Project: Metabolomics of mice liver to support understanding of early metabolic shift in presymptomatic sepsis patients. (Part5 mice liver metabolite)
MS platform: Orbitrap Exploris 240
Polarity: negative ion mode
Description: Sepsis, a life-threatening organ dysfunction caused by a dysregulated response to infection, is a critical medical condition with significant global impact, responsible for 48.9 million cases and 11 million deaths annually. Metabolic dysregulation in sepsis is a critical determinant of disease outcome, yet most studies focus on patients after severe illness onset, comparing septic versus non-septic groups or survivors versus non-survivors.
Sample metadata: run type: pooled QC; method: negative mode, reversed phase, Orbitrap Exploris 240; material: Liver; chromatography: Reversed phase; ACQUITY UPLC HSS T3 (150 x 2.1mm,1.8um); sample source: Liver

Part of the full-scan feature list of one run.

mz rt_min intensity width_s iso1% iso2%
495.267 8.82 5.2e4 4 - -
142.944 8.82 5.0e4 5 - -
141.936 8.82 5.0e4 14 - -
695.138 8.82 4.5e4 4 - -
189.940 8.82 4.1e4 41 - -
548.195 8.83 2.8e5 5 39 -
403.953 8.83 1.6e5 7 - -
255.929 8.83 1.5e5 7 - -
188.942 8.83 1.3e5 7 - -
565.239 8.83 1.2e5 4 41 -
143.952 8.83 1.0e5 12 - -
157.931 8.83 1.0e5 7 - -
442.167 8.83 7.2e4 5 - -
705.168 8.83 6.5e4 3 - -
633.226 8.83 6.0e4 3 - -
87.009 8.83 4.6e4 6 - -
410.177 8.83 4.5e4 10 - -
574.145 8.83 4.4e4 3 - -
190.923 8.83 4.0e4 18 - -
455.187 8.84 1.1e5 3 - -
393.249 8.84 1.1e5 2 - -
217.952 8.84 7.2e4 7 - -
683.181 8.84 4.2e4 4 - -
446.162 8.85 1.5e5 3 - -
445.149 8.85 9.7e4 3 - -
84.991 8.85 3.9e4 17 - -
436.132 8.86 1.7e5 3 - -
394.152 8.86 1.2e5 4 - -
377.161 8.86 9.1e4 3 - -
472.109 8.86 5.7e4 3 - -
223.901 8.87 9.2e4 3 - -
159.887 8.87 4.0e4 16 - -
102.934 8.89 8.0e4 15 - -
462.878 8.89 7.6e4 7 - -
289.895 8.89 4.6e4 21 - -
172.894 8.89 4.4e4 35 - -
738.767 8.91 3.9e4 15 - -
256.868 8.92 4.1e4 11 - -
544.998 8.94 1.7e5 3 38 -
530.025 8.94 1.2e5 3 - -
511.963 8.94 8.2e4 3 - -
183.856 8.94 7.3e4 14 - -
184.856 8.94 5.9e4 18 - -
222.901 8.94 5.4e4 12 - -
283.856 8.94 5.0e4 26 - -
147.947 8.94 4.8e4 12 - -
191.860 8.94 4.5e4 23 - -
269.877 8.94 4.5e4 16 - -
358.841 8.94 4.5e4 62 - -
285.853 8.94 4.2e4 4 - -
132.923 8.94 4.2e4 7 - -
133.907 8.95 1.5e5 34 - -
219.951 8.95 9.2e4 8 - -
600.007 8.95 8.1e4 3 - -
661.062 8.95 7.3e4 6 - -
379.156 8.96 2.8e5 6 20 -
396.147 8.96 1.1e5 7 - -
447.144 8.96 1.0e5 6 - -
457.099 8.96 1.0e5 6 - -
525.087 8.96 9.6e4 6 - -
593.796 8.97 4.8e4 11 - -
305.860 8.97 4.4e4 15 - -
593.074 8.98 5.7e4 11 - -
350.858 8.98 4.6e4 7 - -
160.977 8.98 4.4e4 14 - -
160.893 8.98 4.0e4 24 - -
171.879 8.98 3.9e4 24 - -
102.933 8.99 6.9e4 5 - -
223.901 9.00 9.8e4 13 - -
205.883 9.00 5.2e4 23 - -
193.858 9.00 4.9e4 16 - -
597.790 9.00 4.9e4 11 - -
474.193 9.00 4.0e4 30 - -
241.914 9.01 6.3e4 8 - -
162.934 9.01 3.9e4 24 - -
250.884 9.02 5.0e4 57 - -
339.808 9.03 4.3e4 13 - -
464.803 9.03 4.3e4 14 - -
489.825 9.03 4.2e4 28 - -
408.101 9.06 2.0e5 3 - -
418.130 9.06 1.3e5 3 - -
398.072 9.06 1.2e5 3 - -
400.069 9.06 6.5e4 3 - -
489.175 9.06 5.9e4 3 - -
410.098 9.06 5.8e4 3 - -
438.178 9.06 5.7e4 3 - -
421.188 9.06 5.6e4 4 - -
431.107 9.06 5.3e4 3 - -
505.244 9.06 5.2e4 4 - -
421.079 9.07 4.9e4 3 - -
285.207 9.07 4.1e4 3 - -
480.140 9.07 4.1e4 4 - -
482.138 9.08 1.1e5 5 - -
383.220 9.08 7.3e4 3 - -
417.208 9.08 5.5e4 5 - -
498.105 9.08 5.0e4 3 - -
444.166 9.08 4.5e4 3 - -
476.104 9.08 4.4e4 3 - -
288.937 9.08 4.2e4 19 - -
459.139 9.09 2.6e5 5 25 -
495.116 9.09 2.5e5 5 16 30
514.148 9.09 1.4e5 4 - -
550.125 9.09 6.7e4 4 - -
738.022 9.09 6.4e4 4 - -
434.137 9.09 5.7e4 3 - -
593.100 9.09 5.6e4 4 - -
492.167 9.09 4.9e4 5 - -
490.168 9.09 4.9e4 3 - -
508.135 9.09 4.9e4 3 - -
136.984 9.09 4.7e4 27 - -
592.092 9.09 4.6e4 3 - -
455.188 9.10 5.9e4 9 - -
175.962 9.11 6.4e4 7 - -
121.904 9.11 5.9e4 5 - -
83.931 9.11 5.6e4 5 - -
171.947 9.11 4.4e4 10 - -
660.824 9.11 4.0e4 17 - -
624.755 9.12 3.9e4 31 - -
542.249 9.13 9.0e4 3 - -
219.951 9.13 8.4e4 11 - -
522.193 9.13 5.3e4 9 - -
443.332 9.14 1.9e5 4 29 -
532.220 9.14 1.0e5 4 - -
462.878 9.14 8.0e4 11 - -
624.707 9.14 4.0e4 26 - -
87.925 9.15 4.8e4 28 - -
186.934 9.15 4.5e4 60 - -
152.978 9.15 3.9e4 39 - -
101.934 9.17 2.7e5 6 - -
200.859 9.17 1.6e5 4 - -
223.901 9.17 9.9e4 8 - -
515.823 9.17 9.3e4 3 - -
132.923 9.17 8.1e4 6 - -
561.865 9.17 4.5e4 14 - -
158.939 9.17 4.4e4 22 - -
489.214 9.18 1.8e5 4 - -
416.151 9.18 5.9e4 7 - -
567.157 9.18 5.8e4 3 - -
635.145 9.18 5.2e4 4 - -
147.947 9.18 4.8e4 15 - -
295.882 9.18 4.2e4 35 - -
500.785 9.18 3.9e4 7 - -
557.202 9.19 1.1e5 4 - -
506.205 9.19 1.0e5 5 - -
206.855 9.19 5.6e4 26 - -
102.934 9.21 8.2e4 16 - -
271.228 9.21 4.9e4 7 - -
672.781 9.21 4.7e4 7 - -
406.122 9.21 4.6e4 8 - -
141.912 9.21 4.5e4 31 - -
318.798 9.21 4.4e4 32 - -
604.793 9.21 3.9e4 24 - -
141.936 9.23 4.0e4 20 - -
527.808 9.24 5.1e4 21 - -
660.824 9.25 5.0e4 12 - -
203.074 9.25 4.0e4 8 - -
709.991 9.26 1.9e5 3 30 -
421.079 9.26 1.4e5 4 - -
699.962 9.26 1.1e5 4 - -
520.162 9.26 1.0e5 5 - -
431.107 9.26 8.7e4 3 - -
480.103 9.26 8.4e4 4 - -
564.060 9.26 7.0e4 3 - -
470.075 9.26 6.4e4 3 - -
373.204 9.28 1.3e5 4 32 -
510.133 9.28 1.2e5 4 - -
418.130 9.28 1.2e5 4 - -
447.093 9.28 5.0e4 3 - -
248.922 9.28 4.8e4 9 - -
490.132 9.28 4.8e4 3 - -
402.066 9.28 4.6e4 3 - -
357.922 9.28 3.9e4 13 - -
619.767 9.29 5.2e4 34 - -
147.939 9.29 4.5e4 82 - -
104.929 9.29 4.1e4 90 - -
464.803 9.29 4.1e4 18 - -
619.290 9.30 6.0e4 3 - -
294.880 9.30 3.9e4 34 - -
200.859 9.31 2.4e5 5 - -
132.923 9.31 2.4e5 3 - -
98.939 9.31 1.8e5 3 - -
338.874 9.31 1.2e5 3 - -
145.923 9.31 1.1e5 5 - -
158.939 9.31 1.0e5 4 - -
250.145 9.31 7.9e4 4 - -
202.929 9.31 7.5e4 5 - -
183.856 9.31 5.4e4 5 - -
83.931 9.31 5.1e4 8 - -
350.858 9.31 4.6e4 7 - -
339.807 9.31 4.4e4 18 - -
102.934 9.32 7.4e4 8 - -
371.292 9.32 6.6e4 4 - -
496.790 9.32 5.2e4 76 - -
327.831 9.32 4.6e4 60 - -
463.890 9.32 4.4e4 55 - -
598.854 9.35 4.9e4 30 - -
349.903 9.35 4.7e4 78 - -
473.270 9.37 4.7e4 12 - -
531.187 9.40 6.1e4 11 - -
738.767 9.40 4.4e4 27 - -
545.273 9.41 5.5e4 14 - -
785.059 9.41 4.5e4 10 - -
327.906 9.41 4.0e4 4 - -
457.298 9.42 1.4e5 10 32 -
570.212 9.42 8.6e4 9 - -
361.167 9.42 7.5e4 4 - -
378.157 9.42 6.8e4 4 - -
565.200 9.42 4.5e4 11 - -
515.201 9.43 1.8e5 10 28 -
486.160 9.43 8.9e4 7 - -
554.168 9.43 6.9e4 10 55 74
541.149 9.43 6.7e4 11 - -
529.186 9.43 4.9e4 10 - -
566.195 9.43 4.4e4 9 - -
723.596 9.43 4.4e4 6 - -
490.200 9.43 4.2e4 11 - -
431.299 9.43 4.1e4 5 - -
393.172 9.44 2.7e5 8 27 -
461.160 9.44 1.1e5 7 40 -
518.143 9.44 9.5e4 8 - -
539.103 9.44 8.5e4 7 - -
520.140 9.44 8.5e4 9 - -
560.182 9.44 7.1e4 12 - -
529.147 9.44 6.3e4 7 - -
480.171 9.44 6.2e4 9 - -
574.226 9.44 5.6e4 11 - -
519.214 9.44 4.7e4 10 - -
512.118 9.44 4.6e4 5 - -
536.204 9.44 4.5e4 9 - -
505.173 9.45 2.4e5 11 43 41
410.162 9.45 1.2e5 7 - -
564.197 9.45 1.1e5 12 - -
471.115 9.45 9.4e4 8 - -
515.301 9.45 7.7e4 12 - -
675.078 9.45 5.9e4 6 - -
607.090 9.45 5.6e4 7 - -
231.871 9.45 4.2e4 52 - -
384.874 9.45 4.2e4 64 - -
224.909 9.45 4.0e4 18 - -
794.085 9.46 1.9e5 11 41 35
784.056 9.46 1.1e5 11 - -
648.155 9.46 8.5e4 9 - -
666.060 9.46 5.6e4 13 - -
786.055 9.47 5.3e4 10 - -
263.866 9.47 4.5e4 10 - -
792.090 9.47 4.4e4 9 - -
257.920 9.47 4.0e4 68 - -
573.332 9.48 2.4e5 4 32 -
172.894 9.49 5.0e4 139 - -
102.934 9.52 9.3e4 9 - -
104.929 9.52 4.4e4 20 - -
617.358 9.54 1.3e5 4 - -
464.803 9.56 4.4e4 19 - -
661.384 9.57 9.0e4 4 - -
102.933 9.57 7.3e4 4 - -
302.874 9.57 4.0e4 50 - -
149.004 9.59 3.9e4 44 - -
223.902 9.60 1.1e5 27 - -
705.410 9.60 5.3e4 4 - -
147.947 9.60 4.4e4 27 - -
101.934 9.62 2.7e5 3 - -
338.874 9.62 2.6e5 3 - -
115.921 9.62 2.1e5 3 - -
515.824 9.62 1.4e5 3 - -
219.951 9.62 1.2e5 47 - -
130.937 9.62 1.0e5 10 - -
212.911 9.62 8.8e4 7 - -
262.858 9.62 8.2e4 4 - -
102.934 9.62 8.1e4 4 - -
183.856 9.62 7.8e4 3 - -
132.923 9.62 6.3e4 7 - -
83.931 9.62 5.6e4 11 - -
114.949 9.62 5.5e4 3 - -
561.866 9.62 5.2e4 12 - -
127.942 9.62 4.6e4 39 - -
390.872 9.62 4.4e4 70 - -
176.949 9.62 4.4e4 14 - -
308.864 9.62 4.3e4 62 - -
202.929 9.62 4.3e4 13 - -
126.874 9.62 4.3e4 9 - -
472.073 9.62 4.2e4 3 - -
210.867 9.64 5.4e4 116 - -
749.436 9.64 4.0e4 3 - -
394.817 9.65 4.0e4 15 - -
159.887 9.65 4.0e4 16 - -
462.878 9.66 9.6e4 38 - -
793.691 9.67 3.9e4 25 - -
198.932 9.68 4.7e4 105 - -
102.933 9.69 8.2e4 3 - -
579.813 9.71 4.2e4 13 - -
297.925 9.72 4.2e4 30 - -
673.742 9.73 4.8e4 42 - -
557.871 9.73 4.5e4 16 - -
102.933 9.75 7.3e4 4 - -
624.707 9.75 3.9e4 22 - -
452.923 9.78 4.8e4 255 - -
270.971 9.79 4.2e4 90 - -
617.767 9.79 4.1e4 12 - -
188.888 9.79 4.0e4 42 - -
669.750 9.80 3.9e4 25 - -
738.767 9.81 4.8e4 61 - -
406.862 9.81 4.8e4 65 - -
102.934 9.82 9.1e4 5 - -
754.740 9.82 4.8e4 120 - -
353.213 9.86 4.2e4 3 - -
102.934 9.88 8.8e4 5 - -
204.018 9.88 4.8e4 88 - -
266.896 9.90 4.2e4 35 - -
325.907 9.91 4.5e4 17 - -
393.894 9.92 6.1e4 68 - -
654.806 9.92 4.7e4 19 - -
165.844 9.92 4.2e4 61 - -
83.931 9.93 4.7e4 13 - -
527.808 9.93 4.2e4 30 - -
507.876 9.94 5.2e4 88 - -
171.947 9.94 4.2e4 3 - -
102.934 9.96 7.3e4 5 - -
231.871 9.96 4.1e4 36 - -
612.331 9.97 2.3e5 4 43 -
622.761 9.98 6.2e4 154 - -
596.010 9.99 1.8e5 4 42 61
223.901 9.99 1.3e5 34 - -
224.909 9.99 6.0e4 15 - -
199.887 10.00 5.0e4 28 - -
619.016 10.00 4.7e4 3 - -
200.859 10.01 5.8e4 22 - -
588.332 10.02 2.4e5 4 33 -
407.187 10.02 1.5e5 6 - -
475.175 10.02 5.3e4 9 - -
485.130 10.02 4.9e4 5 - -
126.881 10.03 1.9e5 70 - -
155.897 10.03 4.9e4 81 - -
341.076 10.04 6.2e4 3 - -
87.925 10.04 4.2e4 62 - -
328.099 10.05 2.7e5 4 21 -
390.098 10.05 7.8e4 4 - -
500.279 10.05 7.0e4 4 - -
102.934 10.07 5.8e4 4 - -
544.819 10.08 4.8e4 63 - -
582.881 10.08 4.3e4 60 - -
522.777 10.08 4.0e4 5 - -
132.923 10.08 4.0e4 7 - -
206.855 10.09 5.1e4 118 - -
289.895 10.09 4.5e4 111 - -
672.780 10.09 3.9e4 47 - -
390.872 10.13 4.7e4 38 - -
200.859 10.18 6.3e4 7 - -
83.931 10.18 5.1e4 16 - -
654.806 10.20 3.9e4 24 - -
102.934 10.21 7.6e4 7 - -
610.810 10.23 5.3e4 165 - -
174.926 10.25 4.7e4 15 - -
188.888 10.25 4.3e4 41 - -
184.890 10.25 4.0e4 27 - -
274.960 10.26 4.1e4 54 - -
223.901 10.27 1.1e5 11 - -
174.951 10.27 4.2e4 57 - -
101.981 10.27 4.0e4 35 - -
219.951 10.28 1.2e5 27 - -
464.164 10.28 4.4e4 12 - -
224.909 10.30 4.1e4 25 - -
199.887 10.31 4.5e4 62 - -
414.851 10.31 4.1e4 14 - -
462.879 10.32 7.6e4 13 - -
297.925 10.32 3.9e4 12 - -
290.890 10.33 4.2e4 23 - -
219.951 10.36 1.1e5 5 - -
191.932 10.36 5.3e4 20 - -
594.839 10.36 4.2e4 19 - -
553.876 10.36 4.2e4 14 - -
325.907 10.39 4.2e4 34 - -
191.946 10.40 4.5e4 12 - -
305.870 10.40 3.9e4 74 - -
102.934 10.42 8.8e4 13 - -
358.841 10.42 4.6e4 127 - -
325.833 10.43 6.4e4 59 - -
417.849 10.43 4.0e4 5 - -
209.919 10.43 3.9e4 16 - -
134.895 10.44 9.7e4 6 - -
200.859 10.44 8.4e4 8 - -
183.856 10.44 6.6e4 13 - -
241.914 10.44 5.9e4 9 - -
178.961 10.44 4.4e4 10 - -
346.864 10.44 4.4e4 166 - -
251.915 10.44 4.0e4 21 - -
425.258 10.45 2.8e5 4 - -
219.951 10.45 1.1e5 7 - -
251.938 10.45 4.2e4 49 - -
102.933 10.46 8.5e4 9 - -
308.864 10.47 4.7e4 41 - -
266.896 10.48 4.5e4 37 - -
223.902 10.49 1.3e5 16 - -
624.707 10.51 5.3e4 30 - -
619.767 10.51 4.9e4 39 - -
235.858 10.53 6.0e4 116 - -
363.882 10.54 3.9e4 9 - -
302.874 10.55 4.2e4 99 - -
205.014 10.56 6.3e4 216 - -
672.781 10.57 4.9e4 26 - -
264.889 10.57 4.4e4 8 - -
